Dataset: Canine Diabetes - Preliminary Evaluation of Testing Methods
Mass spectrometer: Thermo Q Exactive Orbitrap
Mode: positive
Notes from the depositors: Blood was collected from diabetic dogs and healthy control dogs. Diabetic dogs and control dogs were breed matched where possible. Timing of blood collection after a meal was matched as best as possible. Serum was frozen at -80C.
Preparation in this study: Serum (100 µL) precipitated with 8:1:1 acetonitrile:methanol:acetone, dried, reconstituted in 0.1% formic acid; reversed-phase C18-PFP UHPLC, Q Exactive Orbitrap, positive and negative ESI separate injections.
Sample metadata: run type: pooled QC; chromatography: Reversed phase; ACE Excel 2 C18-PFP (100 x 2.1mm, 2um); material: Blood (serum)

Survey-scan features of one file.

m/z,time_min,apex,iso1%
105.037,6.20,9.0e5,-
241.129,6.21,2.4e5,10
173.083,6.21,2.4e5,22
367.140,6.22,2.9e5,17
84.064,6.22,2.3e5,-
113.964,6.23,5.5e5,-
345.158,6.23,2.2e5,14
101.528,6.23,1.9e5,-
129.054,6.23,1.1e5,-
155.080,6.24,3.7e5,-
89.507,6.24,3.7e5,-
256.058,6.24,1.9e5,-
125.097,6.24,3.6e5,-
109.074,6.24,2.9e5,-
137.069,6.24,2.2e5,-
173.103,6.24,2.0e5,-
167.083,6.24,1.3e5,-
103.054,6.24,1.1e5,-
102.128,6.24,8.2e5,-
100.033,6.24,5.1e5,-
149.059,6.24,2.4e5,-
194.088,6.24,2.1e5,-
131.049,6.24,1.5e5,-
170.100,6.24,1.2e5,-
162.998,6.25,6.4e5,-
158.003,6.25,5.7e5,-
186.956,6.25,3.0e5,-
132.003,6.25,2.7e5,-
151.035,6.25,2.9e5,-
131.081,6.25,2.4e5,-
190.993,6.25,1.6e5,-
108.536,6.25,1.3e5,-
129.066,6.25,1.1e5,-
156.042,6.26,1.5e5,-
202.180,6.27,1.1e5,-
172.956,6.27,1.8e5,-
82.537,6.28,6.2e5,-
173.078,6.32,1.2e5,-
255.071,6.34,2.3e5,12
133.032,6.34,1.4e5,16
176.971,6.38,2.2e5,-
89.507,6.44,4.9e5,-
123.080,6.45,3.5e5,-
123.527,6.46,3.1e5,-
184.100,6.46,2.2e5,-
132.532,6.46,1.3e5,-
144.040,6.46,1.2e5,-
212.131,6.46,4.2e5,11
208.100,6.47,8.4e5,8
230.081,6.47,1.9e5,14
99.014,6.49,2.4e5,-
185.626,6.49,1.7e5,-
140.107,6.52,1.9e5,-
123.049,6.56,4.2e5,-
131.533,6.56,1.0e5,-
99.014,6.58,2.6e5,-
99.080,6.62,2.5e5,-
119.049,6.62,2.7e5,-
128.054,6.62,1.6e5,-
210.112,6.63,1.9e5,-
90.967,6.63,1.1e5,-
108.978,6.63,1.3e5,-
134.045,6.64,5.2e5,5
240.180,6.64,2.9e5,13
212.149,6.64,1.3e5,-
220.100,6.65,4.7e5,9
242.081,6.65,1.7e5,-
143.039,6.66,4.7e5,-
230.081,6.69,3.3e5,12
266.105,6.70,3.4e5,13
208.100,6.70,2.2e5,13
186.185,6.71,5.0e5,13
234.123,6.72,1.3e5,21
102.060,6.73,1.0e5,-
90.507,6.76,1.1e5,-
247.166,6.76,1.6e5,11
152.128,6.82,1.6e5,-
180.159,6.82,1.6e5,-
199.987,6.82,6.4e5,-
201.073,6.83,1.3e5,-
165.112,6.84,2.3e5,-
187.094,6.84,1.7e5,-
90.507,6.85,1.4e5,-
102.055,6.87,1.1e5,-
122.096,6.87,1.9e5,-
90.977,6.87,1.4e5,-
249.958,6.88,7.2e5,-
276.021,6.88,4.8e5,12
82.022,6.88,3.4e5,-
125.514,6.88,1.2e5,-
106.036,6.88,8.7e5,-
216.985,6.88,8.2e5,8
73.028,6.88,5.0e5,-
109.022,6.88,3.6e5,-
316.998,6.88,2.7e5,19
85.011,6.88,1.9e5,-
91.524,6.88,1.9e5,-
125.019,6.88,1.7e5,-
83.517,6.88,1.4e5,-
77.005,6.88,1.2e5,-
